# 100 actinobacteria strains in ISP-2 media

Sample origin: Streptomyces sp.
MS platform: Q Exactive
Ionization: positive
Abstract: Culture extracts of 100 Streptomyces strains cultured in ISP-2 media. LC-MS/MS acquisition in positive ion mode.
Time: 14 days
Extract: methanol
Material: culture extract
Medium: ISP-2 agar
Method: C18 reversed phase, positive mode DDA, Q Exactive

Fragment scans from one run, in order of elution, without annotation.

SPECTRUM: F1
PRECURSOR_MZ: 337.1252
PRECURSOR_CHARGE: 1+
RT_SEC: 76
m/z 220.0828, Int. 100
m/z 248.0776, Int. 25
m/z 195.0511, Int. 23
m/z 221.0867, Int. 5

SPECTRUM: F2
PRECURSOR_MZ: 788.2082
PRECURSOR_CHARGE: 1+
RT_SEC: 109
m/z 361.1791, Int. 100
m/z 348.0703, Int. 23
m/z 136.0618, Int. 19
m/z 362.1823, Int. 10
m/z 177.0692, Int. 7
m/z 259.1109, Int. 7
m/z 261.1264, Int. 5
m/z 343.1684, Int. 4

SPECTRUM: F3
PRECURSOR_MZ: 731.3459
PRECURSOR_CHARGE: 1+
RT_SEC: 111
m/z 366.1768, Int. 100
m/z 201.0979, Int. 94
m/z 175.1188, Int. 19
m/z 367.1800, Int. 9

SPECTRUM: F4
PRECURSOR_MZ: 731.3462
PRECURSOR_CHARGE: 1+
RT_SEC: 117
m/z 366.1770, Int. 100
m/z 201.0980, Int. 94
m/z 175.1188, Int. 18
m/z 367.1802, Int. 8

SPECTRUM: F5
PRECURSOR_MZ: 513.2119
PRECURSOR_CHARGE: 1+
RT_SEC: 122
m/z 284.1352, Int. 100
m/z 348.1335, Int. 55
m/z 330.1229, Int. 33
m/z 322.1542, Int. 17
m/z 258.1560, Int. 15
m/z 200.1141, Int. 14
m/z 449.2142, Int. 13
m/z 513.2119, Int. 9
m/z 267.1086, Int. 8
m/z 285.1388, Int. 8

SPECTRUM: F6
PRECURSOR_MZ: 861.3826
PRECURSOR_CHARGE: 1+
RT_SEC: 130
m/z 560.2562, Int. 100
m/z 326.1709, Int. 73
m/z 455.2133, Int. 46
m/z 183.1492, Int. 38
m/z 211.1440, Int. 33
m/z 245.0766, Int. 23
m/z 561.2593, Int. 17
m/z 542.2454, Int. 16
m/z 427.2191, Int. 12
m/z 399.1878, Int. 10

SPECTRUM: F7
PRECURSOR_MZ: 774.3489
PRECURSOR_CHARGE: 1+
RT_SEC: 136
m/z 473.2242, Int. 100
m/z 399.1274, Int. 52
m/z 326.1710, Int. 46
m/z 211.1441, Int. 44
m/z 183.1491, Int. 41
m/z 263.0877, Int. 16
m/z 377.1459, Int. 12
m/z 474.2272, Int. 11
m/z 399.1855, Int. 8
m/z 376.1707, Int. 8

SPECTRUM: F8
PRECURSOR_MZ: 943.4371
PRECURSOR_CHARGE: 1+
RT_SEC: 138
m/z 602.2414, Int. 100
m/z 328.1139, Int. 55
m/z 399.1509, Int. 50
m/z 527.2089, Int. 48
m/z 229.1182, Int. 27
m/z 416.1771, Int. 17
m/z 213.0867, Int. 14
m/z 584.2312, Int. 12
m/z 585.2153, Int. 11
m/z 715.3253, Int. 10

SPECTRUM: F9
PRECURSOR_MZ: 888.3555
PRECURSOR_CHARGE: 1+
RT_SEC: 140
m/z 415.2185, Int. 100
m/z 211.1440, Int. 61
m/z 326.1710, Int. 60
m/z 183.1492, Int. 51
m/z 684.2841, Int. 21
m/z 187.0712, Int. 16
m/z 288.0829, Int. 12
m/z 456.1366, Int. 11
m/z 474.1467, Int. 10
m/z 799.3093, Int. 9

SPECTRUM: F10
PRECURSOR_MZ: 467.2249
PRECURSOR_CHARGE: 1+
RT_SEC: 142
m/z 302.1458, Int. 100
m/z 218.0482, Int. 43
m/z 350.0903, Int. 39
m/z 190.0861, Int. 33
m/z 240.1454, Int. 21
m/z 276.1666, Int. 21
m/z 320.0797, Int. 20
m/z 172.0756, Int. 19
m/z 278.0690, Int. 19
m/z 130.0651, Int. 17

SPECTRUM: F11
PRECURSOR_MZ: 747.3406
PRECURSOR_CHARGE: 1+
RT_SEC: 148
m/z 374.1193, Int. 100
m/z 245.0767, Int. 55
m/z 487.2034, Int. 19
m/z 217.0819, Int. 15
m/z 261.1444, Int. 10
m/z 227.1753, Int. 8
m/z 375.1227, Int. 8
m/z 243.1339, Int. 7
m/z 356.1088, Int. 7
m/z 459.2082, Int. 6

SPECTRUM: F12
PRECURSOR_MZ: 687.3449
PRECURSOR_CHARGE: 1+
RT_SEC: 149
m/z 522.2601, Int. 100
m/z 504.2497, Int. 58
m/z 474.2932, Int. 57
m/z 303.1371, Int. 41
m/z 346.1607, Int. 40
m/z 487.2231, Int. 39
m/z 669.3288, Int. 29
m/z 206.0745, Int. 26
m/z 621.3616, Int. 26
m/z 496.2811, Int. 23

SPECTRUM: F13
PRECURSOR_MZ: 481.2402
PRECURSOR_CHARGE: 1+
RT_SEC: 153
m/z 300.1664, Int. 100
m/z 301.1699, Int. 25
m/z 201.0980, Int. 23
m/z 274.1871, Int. 17
m/z 237.1344, Int. 9
m/z 481.2400, Int. 6
m/z 283.1398, Int. 6
m/z 382.1718, Int. 6
m/z 241.1181, Int. 4
m/z 275.1909, Int. 4

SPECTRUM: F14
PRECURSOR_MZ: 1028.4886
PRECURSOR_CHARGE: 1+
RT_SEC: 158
m/z 1028.4888, Int. 100
m/z 768.3518, Int. 43
m/z 186.1237, Int. 35
m/z 129.1022, Int. 34
m/z 897.3943, Int. 33
m/z 750.3411, Int. 25
m/z 244.0927, Int. 25
m/z 575.3033, Int. 24
m/z 325.1505, Int. 21
m/z 454.1931, Int. 21

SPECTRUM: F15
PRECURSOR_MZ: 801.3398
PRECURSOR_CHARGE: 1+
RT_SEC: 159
m/z 360.1400, Int. 100
m/z 227.1025, Int. 27
m/z 199.1076, Int. 24
m/z 558.2404, Int. 20
m/z 244.1080, Int. 11
m/z 361.1433, Int. 9
m/z 171.1127, Int. 9
m/z 540.2294, Int. 7
m/z 471.1723, Int. 7
m/z 209.0920, Int. 6

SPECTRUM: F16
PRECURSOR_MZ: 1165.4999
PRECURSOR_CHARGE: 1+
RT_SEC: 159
m/z 177.0757, Int. 100
m/z 213.0871, Int. 20
m/z 569.2569, Int. 19
m/z 440.2141, Int. 16
m/z 326.1709, Int. 15
m/z 127.0390, Int. 15
m/z 816.3724, Int. 14
m/z 159.0652, Int. 13
m/z 145.0495, Int. 12
m/z 136.0757, Int. 12

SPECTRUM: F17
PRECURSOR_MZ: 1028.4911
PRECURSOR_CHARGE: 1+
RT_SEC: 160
m/z 1028.4882, Int. 100
m/z 768.3511, Int. 45
m/z 129.1021, Int. 43
m/z 186.1236, Int. 35
m/z 897.3940, Int. 30
m/z 244.0926, Int. 26
m/z 454.1930, Int. 25
m/z 575.3027, Int. 24
m/z 325.1501, Int. 21
m/z 750.3405, Int. 21

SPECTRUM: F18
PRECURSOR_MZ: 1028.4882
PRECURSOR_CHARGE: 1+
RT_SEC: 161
m/z 1028.4888, Int. 100
m/z 768.3519, Int. 45
m/z 129.1021, Int. 37
m/z 186.1236, Int. 37
m/z 897.3945, Int. 33
m/z 244.0927, Int. 28
m/z 750.3412, Int. 26
m/z 575.3034, Int. 25
m/z 325.1506, Int. 25
m/z 454.1929, Int. 22

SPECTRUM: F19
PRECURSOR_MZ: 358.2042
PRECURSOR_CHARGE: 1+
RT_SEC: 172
m/z 204.0687, Int. 100
m/z 122.0963, Int. 59
m/z 322.2373, Int. 44
m/z 340.2480, Int. 34
m/z 358.2044, Int. 29
m/z 284.1854, Int. 22
m/z 276.2319, Int. 10
m/z 112.0756, Int. 8
m/z 205.0725, Int. 5
m/z 304.2269, Int. 4

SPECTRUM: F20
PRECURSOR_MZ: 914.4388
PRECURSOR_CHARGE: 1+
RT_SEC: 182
m/z 896.4288, Int. 100
m/z 914.4392, Int. 27
m/z 897.4316, Int. 25
m/z 852.4388, Int. 19
m/z 834.4434, Int. 8
m/z 878.4178, Int. 8
m/z 809.3976, Int. 4
m/z 853.4412, Int. 4
m/z 850.4407, Int. 3

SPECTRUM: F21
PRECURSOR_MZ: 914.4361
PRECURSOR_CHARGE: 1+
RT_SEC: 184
m/z 896.4263, Int. 100
m/z 895.4158, Int. 32
m/z 897.4306, Int. 28
m/z 914.4382, Int. 25
m/z 852.4360, Int. 18
m/z 878.4158, Int. 9
m/z 851.4276, Int. 7
m/z 296.1967, Int. 6
m/z 809.3954, Int. 6
m/z 834.4426, Int. 6

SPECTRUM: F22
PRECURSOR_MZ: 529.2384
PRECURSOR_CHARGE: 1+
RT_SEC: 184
m/z 348.1665, Int. 100
m/z 322.1872, Int. 20
m/z 201.0980, Int. 19
m/z 364.1615, Int. 17
m/z 345.1843, Int. 11
m/z 349.1699, Int. 11
m/z 331.1400, Int. 8
m/z 289.1183, Int. 6
m/z 285.1346, Int. 6
m/z 529.2408, Int. 6

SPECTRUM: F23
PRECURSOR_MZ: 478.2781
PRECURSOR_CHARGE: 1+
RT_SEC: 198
m/z 313.1980, Int. 100
m/z 287.2188, Int. 22
m/z 251.1501, Int. 17
m/z 459.3144, Int. 12
m/z 478.2769, Int. 11
m/z 314.2014, Int. 9
m/z 296.1715, Int. 7
m/z 201.0980, Int. 6
m/z 315.2721, Int. 6
m/z 460.3169, Int. 5

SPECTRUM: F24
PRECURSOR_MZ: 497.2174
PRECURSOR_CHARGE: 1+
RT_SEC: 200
m/z 332.1385, Int. 100
m/z 306.1593, Int. 18
m/z 201.0981, Int. 17
m/z 333.1416, Int. 8
m/z 315.1119, Int. 8
m/z 497.2174, Int. 6
m/z 221.1032, Int. 6
m/z 273.0901, Int. 4
m/z 366.1770, Int. 4
m/z 289.1327, Int. 3

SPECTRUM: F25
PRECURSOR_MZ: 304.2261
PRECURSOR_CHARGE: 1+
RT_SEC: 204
m/z 304.2250, Int. 100
m/z 286.2164, Int. 80
m/z 200.0705, Int. 44
m/z 157.0522, Int. 11
m/z 287.2199, Int. 8
m/z 172.0756, Int. 6
m/z 286.1805, Int. 5
m/z 244.1907, Int. 3
m/z 268.1694, Int. 3
m/z 120.0808, Int. 3

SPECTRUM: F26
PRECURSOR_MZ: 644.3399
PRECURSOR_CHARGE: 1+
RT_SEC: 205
m/z 431.2399, Int. 100
m/z 405.2607, Int. 18
m/z 612.3138, Int. 15
m/z 432.2430, Int. 13
m/z 413.2293, Int. 10
m/z 237.1344, Int. 7
m/z 396.2027, Int. 6
m/z 414.2114, Int. 4
m/z 613.3170, Int. 3

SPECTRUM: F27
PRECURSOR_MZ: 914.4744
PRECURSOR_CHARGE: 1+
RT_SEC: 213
m/z 896.4656, Int. 100
m/z 852.4758, Int. 40
m/z 897.4679, Int. 24
m/z 777.4067, Int. 12
m/z 853.4771, Int. 9
m/z 914.4779, Int. 9
m/z 480.2812, Int. 8
m/z 809.4305, Int. 8
m/z 795.4160, Int. 7
m/z 733.4182, Int. 5

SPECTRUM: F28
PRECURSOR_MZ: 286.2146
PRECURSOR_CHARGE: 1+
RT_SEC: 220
m/z 286.2134, Int. 100
m/z 251.0813, Int. 16
m/z 244.1906, Int. 15
m/z 223.0865, Int. 12
m/z 225.1021, Int. 4
m/z 268.2269, Int. 2
m/z 226.1800, Int. 2
m/z 252.0849, Int. 2
m/z 120.0807, Int. 2
m/z 224.0901, Int. 1

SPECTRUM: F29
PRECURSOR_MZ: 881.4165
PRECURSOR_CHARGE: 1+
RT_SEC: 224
m/z 881.4172, Int. 100
m/z 314.1820, Int. 17
m/z 479.2618, Int. 9
m/z 670.3325, Int. 5
m/z 585.3019, Int. 3
m/z 288.2029, Int. 3
m/z 584.2970, Int. 2
m/z 403.1864, Int. 2
m/z 405.2028, Int. 2
m/z 315.1848, Int. 2

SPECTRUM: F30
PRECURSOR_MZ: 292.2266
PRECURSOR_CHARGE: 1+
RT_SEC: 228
m/z 292.2268, Int. 100
m/z 274.2163, Int. 5

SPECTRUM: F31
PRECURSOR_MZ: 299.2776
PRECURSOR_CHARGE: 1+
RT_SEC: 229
m/z 299.2771, Int. 100
m/z 280.2633, Int. 74
m/z 281.2667, Int. 30
m/z 262.2527, Int. 13
m/z 282.2424, Int. 9
m/z 263.2561, Int. 4
m/z 110.0963, Int. 3

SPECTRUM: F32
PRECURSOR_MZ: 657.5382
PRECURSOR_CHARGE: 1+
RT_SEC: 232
m/z 314.2687, Int. 100
m/z 326.2687, Int. 23
m/z 315.2721, Int. 17
m/z 344.2794, Int. 16
m/z 296.2582, Int. 15
m/z 308.2585, Int. 3

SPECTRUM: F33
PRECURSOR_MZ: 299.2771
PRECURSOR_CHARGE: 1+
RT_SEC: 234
m/z 299.2770, Int. 100
m/z 280.2632, Int. 79
m/z 281.2666, Int. 34
m/z 282.2424, Int. 13
m/z 262.2527, Int. 12
m/z 263.2561, Int. 4
m/z 150.0912, Int. 4
m/z 120.0806, Int. 3
m/z 110.0963, Int. 3

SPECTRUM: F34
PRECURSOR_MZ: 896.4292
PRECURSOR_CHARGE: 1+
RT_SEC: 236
m/z 878.4177, Int. 100
m/z 431.2398, Int. 66
m/z 596.3191, Int. 40
m/z 879.4204, Int. 26
m/z 834.4279, Int. 22
m/z 896.4283, Int. 20
m/z 405.2605, Int. 13
m/z 860.4081, Int. 9
m/z 432.2429, Int. 9
m/z 597.3214, Int. 9

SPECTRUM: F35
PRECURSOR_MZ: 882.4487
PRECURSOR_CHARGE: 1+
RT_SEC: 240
m/z 864.4391, Int. 100
m/z 882.4494, Int. 80
m/z 820.4491, Int. 31
m/z 865.4416, Int. 28
m/z 777.4062, Int. 9
m/z 821.4521, Int. 8
m/z 818.4513, Int. 7
m/z 866.4548, Int. 6
m/z 749.4135, Int. 4
m/z 431.2400, Int. 4

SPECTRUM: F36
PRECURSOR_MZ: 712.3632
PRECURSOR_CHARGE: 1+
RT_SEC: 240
m/z 547.2870, Int. 100
m/z 548.2905, Int. 19
m/z 521.3075, Int. 17
m/z 266.1386, Int. 17
m/z 530.2601, Int. 15
m/z 712.3658, Int. 11
m/z 512.2498, Int. 8
m/z 248.1280, Int. 6
m/z 431.2391, Int. 4
m/z 522.3112, Int. 4

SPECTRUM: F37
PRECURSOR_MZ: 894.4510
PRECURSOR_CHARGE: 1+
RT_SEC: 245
m/z 894.4493, Int. 100
m/z 876.4383, Int. 48
m/z 877.4394, Int. 13
m/z 832.4482, Int. 11
m/z 431.2404, Int. 8
m/z 852.4301, Int. 7
m/z 299.1831, Int. 5
m/z 190.0863, Int. 4
m/z 596.3215, Int. 3
m/z 866.4539, Int. 3

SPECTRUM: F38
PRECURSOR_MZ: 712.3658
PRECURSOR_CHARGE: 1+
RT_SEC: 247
m/z 547.2871, Int. 100
m/z 548.2900, Int. 17
m/z 521.3079, Int. 17
m/z 712.3659, Int. 12
m/z 530.2591, Int. 12
m/z 529.2765, Int. 10
m/z 512.2499, Int. 9
m/z 266.1385, Int. 9
m/z 248.1280, Int. 5
m/z 431.2399, Int. 4

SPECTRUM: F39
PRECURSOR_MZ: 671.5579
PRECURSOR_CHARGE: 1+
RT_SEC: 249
m/z 328.2845, Int. 100
m/z 344.2795, Int. 39
m/z 310.2739, Int. 23
m/z 329.2878, Int. 13
m/z 326.2688, Int. 9
m/z 345.2831, Int. 5
m/z 308.2581, Int. 3

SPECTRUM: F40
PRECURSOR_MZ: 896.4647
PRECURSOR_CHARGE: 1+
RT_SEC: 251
m/z 878.4543, Int. 100
m/z 896.4646, Int. 55
m/z 834.4646, Int. 30
m/z 879.4569, Int. 28
m/z 791.4225, Int. 9
m/z 835.4673, Int. 8
m/z 832.4666, Int. 7
m/z 860.4440, Int. 4
m/z 311.2439, Int. 4
m/z 850.4592, Int. 4

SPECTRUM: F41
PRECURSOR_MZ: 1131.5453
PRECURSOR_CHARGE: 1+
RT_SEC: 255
m/z 431.2400, Int. 100
m/z 596.3189, Int. 80
m/z 405.2606, Int. 16
m/z 597.3219, Int. 11
m/z 432.2429, Int. 9
m/z 449.2504, Int. 4

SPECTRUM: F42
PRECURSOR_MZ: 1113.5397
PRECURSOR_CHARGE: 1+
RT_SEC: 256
m/z 431.2400, Int. 100
m/z 596.3190, Int. 48
m/z 405.2605, Int. 18
m/z 432.2433, Int. 11
m/z 597.3217, Int. 9
m/z 237.1347, Int. 3

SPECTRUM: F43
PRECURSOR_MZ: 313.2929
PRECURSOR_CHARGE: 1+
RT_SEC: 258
m/z 313.2928, Int. 100
m/z 294.2791, Int. 58
m/z 295.2824, Int. 33
m/z 296.2583, Int. 18
m/z 276.2685, Int. 10
m/z 277.2718, Int. 5
m/z 278.2478, Int. 5
m/z 294.2430, Int. 4
m/z 295.2468, Int. 4
m/z 110.0963, Int. 3

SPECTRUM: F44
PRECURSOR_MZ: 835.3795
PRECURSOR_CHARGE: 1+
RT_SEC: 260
m/z 401.2294, Int. 100
m/z 670.3016, Int. 84
m/z 652.2910, Int. 73
m/z 252.0688, Int. 23
m/z 282.1559, Int. 22
m/z 835.3801, Int. 18
m/z 561.2363, Int. 17
m/z 644.3223, Int. 16
m/z 566.3083, Int. 15
m/z 299.1825, Int. 15

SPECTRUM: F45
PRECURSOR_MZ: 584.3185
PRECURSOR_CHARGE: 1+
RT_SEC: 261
m/z 299.1824, Int. 100
m/z 464.2614, Int. 21
m/z 273.2031, Int. 19
m/z 237.1344, Int. 9
m/z 300.1859, Int. 7
m/z 282.1559, Int. 6
m/z 401.2293, Int. 3

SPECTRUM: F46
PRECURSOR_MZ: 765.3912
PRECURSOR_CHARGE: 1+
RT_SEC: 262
m/z 568.2876, Int. 100
m/z 552.2927, Int. 53
m/z 550.2769, Int. 44
m/z 534.2820, Int. 35
m/z 733.3671, Int. 24
m/z 569.2911, Int. 20
m/z 542.3082, Int. 15
m/z 462.2460, Int. 14
m/z 524.2977, Int. 13
m/z 282.1560, Int. 12

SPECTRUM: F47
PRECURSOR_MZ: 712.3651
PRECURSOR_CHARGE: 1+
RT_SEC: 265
m/z 547.2874, Int. 100
m/z 548.2906, Int. 18
m/z 521.3082, Int. 16
m/z 712.3672, Int. 10
m/z 530.2593, Int. 9
m/z 431.2405, Int. 9
m/z 512.2499, Int. 9
m/z 529.2773, Int. 7
m/z 266.1385, Int. 7
m/z 248.1280, Int. 5

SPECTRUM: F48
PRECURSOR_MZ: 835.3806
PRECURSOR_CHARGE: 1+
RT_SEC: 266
m/z 670.3015, Int. 100
m/z 401.2294, Int. 68
m/z 652.2910, Int. 41
m/z 671.3044, Int. 21
m/z 835.3805, Int. 20
m/z 299.1824, Int. 17
m/z 644.3223, Int. 17
m/z 554.3076, Int. 17
m/z 354.1156, Int. 16
m/z 282.1559, Int. 13

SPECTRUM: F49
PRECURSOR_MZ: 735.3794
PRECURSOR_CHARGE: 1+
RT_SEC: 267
m/z 552.2925, Int. 100
m/z 534.2819, Int. 78
m/z 335.1753, Int. 23
m/z 553.2964, Int. 20
m/z 526.3139, Int. 18
m/z 717.3722, Int. 16
m/z 271.1439, Int. 16
m/z 282.1560, Int. 13
m/z 431.2397, Int. 13
m/z 570.3025, Int. 12

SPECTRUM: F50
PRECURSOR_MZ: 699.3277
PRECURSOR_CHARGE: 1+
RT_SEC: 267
m/z 490.2593, Int. 100
m/z 456.2716, Int. 79
m/z 413.2294, Int. 59
m/z 464.2806, Int. 22
m/z 621.3505, Int. 21
m/z 439.2455, Int. 18
m/z 491.2628, Int. 17
m/z 430.2926, Int. 16
m/z 473.2328, Int. 15
m/z 348.1664, Int. 13

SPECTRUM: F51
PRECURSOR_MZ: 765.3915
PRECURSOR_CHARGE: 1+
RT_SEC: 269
m/z 552.2924, Int. 100
m/z 534.2821, Int. 37
m/z 508.3025, Int. 19
m/z 733.3667, Int. 18
m/z 553.2952, Int. 18
m/z 526.3130, Int. 15
m/z 271.1441, Int. 12
m/z 282.1562, Int. 11
m/z 335.1750, Int. 9
m/z 328.2841, Int. 8

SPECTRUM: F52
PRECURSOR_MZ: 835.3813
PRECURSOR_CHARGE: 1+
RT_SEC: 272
m/z 670.3015, Int. 100
m/z 652.2915, Int. 74
m/z 401.2294, Int. 64
m/z 554.3086, Int. 36
m/z 299.1824, Int. 29
m/z 835.3799, Int. 21
m/z 671.3046, Int. 19
m/z 644.3229, Int. 19
m/z 336.1051, Int. 18
m/z 282.1560, Int. 18

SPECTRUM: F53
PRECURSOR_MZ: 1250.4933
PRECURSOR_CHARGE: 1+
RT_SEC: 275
m/z 868.3653, Int. 100
m/z 869.3678, Int. 14
m/z 683.2964, Int. 13

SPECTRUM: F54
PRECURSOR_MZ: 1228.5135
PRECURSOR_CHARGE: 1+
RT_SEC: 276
m/z 358.1717, Int. 100
m/z 484.2032, Int. 100
m/z 661.3146, Int. 85
m/z 429.2088, Int. 84
m/z 501.2297, Int. 73
m/z 572.2669, Int. 63
m/z 555.2405, Int. 51
m/z 518.2563, Int. 50
m/z 390.1979, Int. 40
m/z 329.1480, Int. 33

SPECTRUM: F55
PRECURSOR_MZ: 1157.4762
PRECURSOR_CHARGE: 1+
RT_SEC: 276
m/z 484.2034, Int. 100
m/z 590.2778, Int. 99
m/z 358.1718, Int. 79
m/z 501.2300, Int. 61
m/z 447.2195, Int. 46
m/z 329.1472, Int. 41
m/z 319.1610, Int. 39
m/z 775.3461, Int. 22
m/z 341.1454, Int. 19
m/z 272.1238, Int. 18

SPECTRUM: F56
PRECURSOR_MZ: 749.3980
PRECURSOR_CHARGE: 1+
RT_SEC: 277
m/z 552.2924, Int. 100
m/z 534.2819, Int. 84
m/z 335.1751, Int. 27
m/z 553.2955, Int. 21
m/z 526.3132, Int. 19
m/z 271.1439, Int. 17
m/z 717.3718, Int. 13
m/z 535.2833, Int. 13
m/z 508.3025, Int. 12
m/z 282.1558, Int. 12

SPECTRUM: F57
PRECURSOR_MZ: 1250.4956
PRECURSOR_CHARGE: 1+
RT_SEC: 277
m/z 868.3652, Int. 100
m/z 869.3643, Int. 18
m/z 683.2961, Int. 12

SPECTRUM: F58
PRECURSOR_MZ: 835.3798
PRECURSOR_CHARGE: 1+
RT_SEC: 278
m/z 554.3083, Int. 100
m/z 670.3015, Int. 54
m/z 652.2908, Int. 38
m/z 299.1824, Int. 37
m/z 401.2293, Int. 31
m/z 835.3797, Int. 20
m/z 555.3113, Int. 17
m/z 528.3289, Int. 16
m/z 719.3873, Int. 14
m/z 644.3223, Int. 14

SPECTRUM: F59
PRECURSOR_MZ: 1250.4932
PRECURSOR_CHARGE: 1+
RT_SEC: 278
m/z 868.3652, Int. 100
m/z 869.3597, Int. 24
m/z 683.2960, Int. 12

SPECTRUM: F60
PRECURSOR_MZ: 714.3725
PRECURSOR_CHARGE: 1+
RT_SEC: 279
m/z 549.2928, Int. 100
m/z 251.1177, Int. 20
m/z 550.2957, Int. 18
m/z 523.3135, Int. 15
m/z 413.2293, Int. 14
m/z 515.2394, Int. 10
m/z 714.3718, Int. 9
m/z 532.2661, Int. 8
m/z 396.2027, Int. 5
m/z 504.2748, Int. 3

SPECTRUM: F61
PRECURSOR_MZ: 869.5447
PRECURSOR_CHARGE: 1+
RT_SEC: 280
m/z 341.2181, Int. 100
m/z 313.2231, Int. 48
m/z 228.1341, Int. 46
m/z 454.3022, Int. 30
m/z 568.3451, Int. 26
m/z 409.2812, Int. 24
m/z 681.4295, Int. 23
m/z 426.3071, Int. 22
m/z 540.3502, Int. 19
m/z 653.4348, Int. 17

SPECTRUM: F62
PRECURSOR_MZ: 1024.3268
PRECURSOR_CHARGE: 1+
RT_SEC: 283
m/z 358.1719, Int. 100
m/z 484.2033, Int. 97
m/z 429.2090, Int. 81
m/z 661.3148, Int. 79
m/z 501.2299, Int. 74
m/z 572.2671, Int. 65
m/z 518.2565, Int. 49
m/z 555.2407, Int. 47
m/z 390.1981, Int. 40
m/z 329.1484, Int. 33

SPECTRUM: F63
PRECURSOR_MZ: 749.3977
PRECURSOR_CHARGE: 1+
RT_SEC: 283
m/z 552.2924, Int. 100
m/z 534.2819, Int. 54
m/z 553.2953, Int. 19
m/z 526.3130, Int. 18
m/z 335.1750, Int. 18
m/z 271.1439, Int. 16
m/z 717.3714, Int. 15
m/z 508.3026, Int. 14
m/z 282.1559, Int. 12
m/z 517.2552, Int. 10

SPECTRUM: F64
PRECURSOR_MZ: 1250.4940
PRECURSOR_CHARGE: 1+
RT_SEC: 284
m/z 868.3655, Int. 100
m/z 869.3678, Int. 16
m/z 683.2968, Int. 12

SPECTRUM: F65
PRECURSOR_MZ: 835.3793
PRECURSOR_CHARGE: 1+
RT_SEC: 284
m/z 670.3013, Int. 100
m/z 401.2293, Int. 62
m/z 554.3082, Int. 38
m/z 299.1824, Int. 21
m/z 671.3041, Int. 20
m/z 644.3220, Int. 20
m/z 835.3802, Int. 17
m/z 652.2908, Int. 17
m/z 354.1155, Int. 11
m/z 282.1556, Int. 9

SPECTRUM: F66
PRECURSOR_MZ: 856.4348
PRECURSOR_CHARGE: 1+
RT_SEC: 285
m/z 552.2926, Int. 100
m/z 691.3563, Int. 61
m/z 534.2820, Int. 59
m/z 299.1825, Int. 20
m/z 665.3766, Int. 19
m/z 271.1439, Int. 17
m/z 553.2953, Int. 15
m/z 526.3134, Int. 14
m/z 335.1751, Int. 14
m/z 717.3714, Int. 13

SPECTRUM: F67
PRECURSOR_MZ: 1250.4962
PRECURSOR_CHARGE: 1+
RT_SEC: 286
m/z 868.3654, Int. 100
m/z 869.3611, Int. 22
m/z 683.2966, Int. 12

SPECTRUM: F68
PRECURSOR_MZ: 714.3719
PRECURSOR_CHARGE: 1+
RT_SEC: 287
m/z 549.2928, Int. 100
m/z 523.3136, Int. 20
m/z 251.1177, Int. 19
m/z 550.2957, Int. 18
m/z 413.2293, Int. 10
m/z 515.2392, Int. 8
m/z 714.3717, Int. 7
m/z 532.2660, Int. 7
m/z 396.2026, Int. 4
m/z 524.3166, Int. 4

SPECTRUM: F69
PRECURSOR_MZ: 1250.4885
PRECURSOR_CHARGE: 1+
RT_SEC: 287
m/z 868.3654, Int. 100
m/z 869.3605, Int. 88
m/z 683.2964, Int. 14
m/z 870.3602, Int. 14
m/z 684.2879, Int. 8

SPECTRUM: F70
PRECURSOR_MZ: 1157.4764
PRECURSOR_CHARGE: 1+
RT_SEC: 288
m/z 590.2779, Int. 100
m/z 484.2035, Int. 94
m/z 358.1719, Int. 68
m/z 501.2300, Int. 56
m/z 447.2195, Int. 43
m/z 319.1610, Int. 40
m/z 329.1471, Int. 39
m/z 775.3458, Int. 22
m/z 272.1239, Int. 17
m/z 669.2722, Int. 17

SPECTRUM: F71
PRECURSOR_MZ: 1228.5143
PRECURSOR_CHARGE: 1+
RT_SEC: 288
m/z 484.2034, Int. 100
m/z 358.1719, Int. 87
m/z 661.3149, Int. 80
m/z 429.2090, Int. 76
m/z 501.2299, Int. 73
m/z 572.2672, Int. 61
m/z 555.2406, Int. 50
m/z 518.2565, Int. 48
m/z 390.1982, Int. 43
m/z 329.1482, Int. 31

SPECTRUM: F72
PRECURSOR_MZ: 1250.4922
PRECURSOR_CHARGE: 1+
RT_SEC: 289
m/z 868.3653, Int. 100
m/z 869.3591, Int. 22
m/z 683.2962, Int. 13

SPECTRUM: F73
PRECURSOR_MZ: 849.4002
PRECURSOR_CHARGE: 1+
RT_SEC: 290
m/z 568.3240, Int. 100
m/z 684.3206, Int. 47
m/z 313.1981, Int. 30
m/z 415.2450, Int. 25
m/z 569.3276, Int. 16
m/z 849.3964, Int. 16
m/z 542.3444, Int. 14
m/z 733.4036, Int. 12
m/z 666.3124, Int. 12
m/z 685.3239, Int. 10

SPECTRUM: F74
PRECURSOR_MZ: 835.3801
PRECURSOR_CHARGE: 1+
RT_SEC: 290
m/z 554.3083, Int. 100
m/z 670.3014, Int. 60
m/z 299.1824, Int. 32
m/z 401.2293, Int. 22
m/z 555.3114, Int. 17
m/z 644.3221, Int. 16
m/z 528.3290, Int. 15
m/z 835.3800, Int. 15
m/z 606.3032, Int. 13
m/z 652.2910, Int. 13

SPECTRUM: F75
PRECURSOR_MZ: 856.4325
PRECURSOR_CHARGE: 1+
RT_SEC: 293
m/z 552.2925, Int. 100
m/z 691.3569, Int. 40
m/z 534.2820, Int. 35
m/z 299.1827, Int. 17
m/z 553.2951, Int. 16
m/z 508.3036, Int. 13
m/z 271.1445, Int. 13
m/z 717.3723, Int. 12
m/z 526.3135, Int. 10
m/z 282.1561, Int. 10

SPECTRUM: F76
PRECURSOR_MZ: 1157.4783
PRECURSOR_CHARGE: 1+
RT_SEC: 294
m/z 590.2778, Int. 100
m/z 484.2034, Int. 88
m/z 358.1718, Int. 60
m/z 501.2299, Int. 57
m/z 447.2197, Int. 40
m/z 319.1611, Int. 36
m/z 329.1472, Int. 33
m/z 775.3464, Int. 22
m/z 669.2715, Int. 18
m/z 341.1454, Int. 18

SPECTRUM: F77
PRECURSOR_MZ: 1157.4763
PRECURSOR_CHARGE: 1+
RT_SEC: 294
m/z 484.2034, Int. 100
m/z 590.2776, Int. 97
m/z 358.1719, Int. 73
m/z 501.2303, Int. 58
m/z 447.2195, Int. 44
m/z 319.1610, Int. 39
m/z 329.1471, Int. 38
m/z 669.2713, Int. 20
m/z 775.3459, Int. 20
m/z 272.1240, Int. 18

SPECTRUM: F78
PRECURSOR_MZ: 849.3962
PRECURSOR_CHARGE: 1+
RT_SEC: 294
m/z 684.3176, Int. 100
m/z 415.2450, Int. 46
m/z 568.3242, Int. 25
m/z 685.3202, Int. 23
m/z 658.3378, Int. 21
m/z 666.3085, Int. 18
m/z 849.3962, Int. 14
m/z 252.0684, Int. 12
m/z 354.1157, Int. 11
m/z 313.1982, Int. 11

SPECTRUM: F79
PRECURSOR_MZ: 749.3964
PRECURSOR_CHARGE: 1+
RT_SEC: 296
m/z 552.2924, Int. 100
m/z 534.2819, Int. 73
m/z 335.1751, Int. 18
m/z 553.2953, Int. 18
m/z 526.3131, Int. 17
m/z 717.3715, Int. 15
m/z 271.1438, Int. 14
m/z 535.2831, Int. 10
m/z 282.1559, Int. 10
m/z 378.1809, Int. 9

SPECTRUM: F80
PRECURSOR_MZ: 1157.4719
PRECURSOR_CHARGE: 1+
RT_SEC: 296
m/z 484.2038, Int. 100
m/z 590.2780, Int. 99
m/z 358.1721, Int. 66
m/z 501.2303, Int. 60
m/z 447.2198, Int. 52
m/z 319.1613, Int. 44
m/z 329.1469, Int. 41
m/z 775.3458, Int. 28
m/z 669.2742, Int. 19
m/z 272.1239, Int. 18

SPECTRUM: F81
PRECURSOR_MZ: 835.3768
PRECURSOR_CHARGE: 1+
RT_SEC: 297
m/z 554.3084, Int. 100
m/z 670.3015, Int. 53
m/z 299.1824, Int. 24
m/z 528.3295, Int. 17
m/z 606.3032, Int. 17
m/z 555.3111, Int. 17
m/z 835.3790, Int. 16
m/z 401.2294, Int. 14
m/z 652.2912, Int. 14
m/z 671.3038, Int. 12

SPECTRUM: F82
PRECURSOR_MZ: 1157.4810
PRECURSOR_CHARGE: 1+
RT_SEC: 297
m/z 590.2778, Int. 100
m/z 484.2038, Int. 79
m/z 358.1721, Int. 68
m/z 501.2299, Int. 53
m/z 447.2195, Int. 42
m/z 329.1474, Int. 35
m/z 319.1611, Int. 30
m/z 775.3467, Int. 23
m/z 669.2719, Int. 19
m/z 272.1240, Int. 17

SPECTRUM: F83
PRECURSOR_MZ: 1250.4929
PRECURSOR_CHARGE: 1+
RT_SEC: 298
m/z 868.3654, Int. 100
m/z 869.3641, Int. 19
m/z 683.2963, Int. 11
m/z 1072.5470, Int. 3

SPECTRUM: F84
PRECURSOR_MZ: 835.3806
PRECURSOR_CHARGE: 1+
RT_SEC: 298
m/z 554.3084, Int. 100
m/z 670.3013, Int. 55
m/z 299.1826, Int. 24
m/z 555.3120, Int. 18
m/z 528.3290, Int. 17
m/z 606.3032, Int. 17
m/z 652.2911, Int. 15
m/z 401.2296, Int. 15
m/z 835.3796, Int. 12
m/z 671.3049, Int. 12

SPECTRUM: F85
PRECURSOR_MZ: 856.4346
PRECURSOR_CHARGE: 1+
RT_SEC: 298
m/z 691.3562, Int. 100
m/z 552.2927, Int. 84
m/z 534.2822, Int. 49
m/z 665.3769, Int. 26
m/z 299.1825, Int. 25
m/z 692.3588, Int. 22
m/z 271.1440, Int. 15
m/z 535.2672, Int. 13
m/z 553.2957, Int. 12
m/z 335.1753, Int. 12

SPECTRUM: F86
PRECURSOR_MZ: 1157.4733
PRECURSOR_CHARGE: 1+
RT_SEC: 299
m/z 590.2776, Int. 100
m/z 484.2036, Int. 84
m/z 358.1721, Int. 69
m/z 501.2306, Int. 56
m/z 447.2195, Int. 41
m/z 319.1612, Int. 38
m/z 329.1475, Int. 36
m/z 669.2728, Int. 22
m/z 775.3489, Int. 17
m/z 272.1240, Int. 16

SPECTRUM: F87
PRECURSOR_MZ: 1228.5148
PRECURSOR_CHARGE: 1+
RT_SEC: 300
m/z 484.2036, Int. 100
m/z 358.1721, Int. 90
m/z 661.3151, Int. 78
m/z 501.2301, Int. 75
m/z 429.2092, Int. 75
m/z 572.2674, Int. 58
m/z 518.2569, Int. 46
m/z 555.2408, Int. 42
m/z 390.1984, Int. 39
m/z 329.1454, Int. 26

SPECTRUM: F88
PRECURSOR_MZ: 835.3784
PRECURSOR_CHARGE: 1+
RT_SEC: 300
m/z 554.3085, Int. 100
m/z 670.3019, Int. 62
m/z 299.1825, Int. 30
m/z 401.2296, Int. 18
m/z 606.3018, Int. 16
m/z 652.2905, Int. 16
m/z 555.3116, Int. 15
m/z 278.2476, Int. 14
m/z 528.3282, Int. 14
m/z 249.2211, Int. 12

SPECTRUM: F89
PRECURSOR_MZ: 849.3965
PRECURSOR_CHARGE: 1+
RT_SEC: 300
m/z 684.3176, Int. 100
m/z 415.2450, Int. 59
m/z 568.3243, Int. 47
m/z 666.3074, Int. 21
m/z 685.3216, Int. 20
m/z 313.1982, Int. 19
m/z 658.3375, Int. 17
m/z 849.3970, Int. 15
m/z 354.1159, Int. 11
m/z 278.2484, Int. 11

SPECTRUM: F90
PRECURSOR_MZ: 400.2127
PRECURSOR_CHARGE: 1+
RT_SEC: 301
m/z 223.1668, Int. 100
m/z 300.2296, Int. 49
m/z 278.2477, Int. 43
m/z 296.2582, Int. 41
m/z 249.2212, Int. 28
m/z 224.1701, Int. 8
m/z 318.2409, Int. 7
m/z 297.2618, Int. 6
m/z 301.2329, Int. 5
m/z 264.1933, Int. 5

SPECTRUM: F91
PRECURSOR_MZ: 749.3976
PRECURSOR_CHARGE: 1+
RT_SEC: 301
m/z 552.2926, Int. 100
m/z 534.2819, Int. 33
m/z 508.3027, Int. 23
m/z 553.2953, Int. 18
m/z 526.3132, Int. 17
m/z 717.3714, Int. 15
m/z 271.1439, Int. 14
m/z 335.1751, Int. 11
m/z 282.1559, Int. 9
m/z 348.1664, Int. 8

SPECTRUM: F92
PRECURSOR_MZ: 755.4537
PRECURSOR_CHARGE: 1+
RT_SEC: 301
m/z 296.2583, Int. 100
m/z 378.2308, Int. 82
m/z 278.2477, Int. 39
m/z 249.2212, Int. 34
m/z 360.2202, Int. 16
m/z 178.0532, Int. 11
m/z 297.2617, Int. 11
m/z 379.2339, Int. 8
m/z 279.2512, Int. 5

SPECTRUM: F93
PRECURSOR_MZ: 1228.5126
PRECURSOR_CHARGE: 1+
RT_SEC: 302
m/z 484.2036, Int. 100
m/z 358.1719, Int. 91
m/z 661.3148, Int. 87
m/z 501.2299, Int. 73
m/z 429.2089, Int. 72
m/z 572.2676, Int. 61
m/z 555.2406, Int. 51
m/z 518.2562, Int. 49
m/z 390.1983, Int. 45
m/z 329.1479, Int. 33

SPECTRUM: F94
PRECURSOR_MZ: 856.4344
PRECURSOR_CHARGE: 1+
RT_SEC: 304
m/z 552.2925, Int. 100
m/z 691.3560, Int. 90
m/z 534.2819, Int. 43
m/z 665.3768, Int. 23
m/z 299.1824, Int. 17
m/z 692.3583, Int. 16
m/z 553.2957, Int. 15
m/z 271.1439, Int. 15
m/z 526.3136, Int. 14
m/z 508.3026, Int. 12

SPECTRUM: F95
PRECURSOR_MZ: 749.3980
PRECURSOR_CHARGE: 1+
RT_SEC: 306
m/z 552.2926, Int. 100
m/z 534.2820, Int. 67
m/z 553.2956, Int. 19
m/z 335.1752, Int. 18
m/z 526.3132, Int. 17
m/z 717.3716, Int. 16
m/z 271.1440, Int. 12
m/z 508.3028, Int. 11
m/z 535.2832, Int. 10
m/z 584.3188, Int. 9

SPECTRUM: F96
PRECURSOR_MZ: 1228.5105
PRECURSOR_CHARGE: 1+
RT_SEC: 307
m/z 484.2037, Int. 100
m/z 358.1719, Int. 96
m/z 661.3147, Int. 80
m/z 501.2301, Int. 76
m/z 429.2091, Int. 70
m/z 572.2678, Int. 67
m/z 518.2563, Int. 51
m/z 555.2404, Int. 46
m/z 390.1975, Int. 31
m/z 669.2737, Int. 27

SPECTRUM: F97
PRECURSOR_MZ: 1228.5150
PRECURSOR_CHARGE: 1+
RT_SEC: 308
m/z 484.2035, Int. 100
m/z 358.1719, Int. 82
m/z 661.3148, Int. 72
m/z 429.2091, Int. 69
m/z 501.2298, Int. 58
m/z 572.2670, Int. 57
m/z 555.2402, Int. 44
m/z 518.2563, Int. 37
m/z 329.1474, Int. 36
m/z 390.1979, Int. 35

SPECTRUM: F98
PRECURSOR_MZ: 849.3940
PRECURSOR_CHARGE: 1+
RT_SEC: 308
m/z 401.2293, Int. 100
m/z 684.3173, Int. 60
m/z 568.3242, Int. 27
m/z 566.3081, Int. 21
m/z 462.2459, Int. 20
m/z 658.3386, Int. 17
m/z 849.3931, Int. 15
m/z 402.2329, Int. 13
m/z 685.3209, Int. 12
m/z 282.1555, Int. 12

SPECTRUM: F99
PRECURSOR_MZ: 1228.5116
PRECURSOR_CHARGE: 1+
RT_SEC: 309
m/z 484.2035, Int. 100
m/z 358.1719, Int. 92
m/z 661.3148, Int. 79
m/z 429.2092, Int. 75
m/z 501.2299, Int. 67
m/z 572.2671, Int. 54
m/z 555.2408, Int. 51
m/z 518.2565, Int. 47
m/z 390.1978, Int. 39
m/z 329.1481, Int. 30

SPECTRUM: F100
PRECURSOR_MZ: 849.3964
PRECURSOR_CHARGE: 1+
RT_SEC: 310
m/z 401.2294, Int. 100
m/z 684.3173, Int. 81
m/z 568.3242, Int. 69
m/z 658.3386, Int. 24
m/z 462.2454, Int. 23
m/z 685.3201, Int. 18
m/z 566.3076, Int. 18
m/z 849.3969, Int. 17
m/z 313.1980, Int. 17
m/z 348.1667, Int. 13
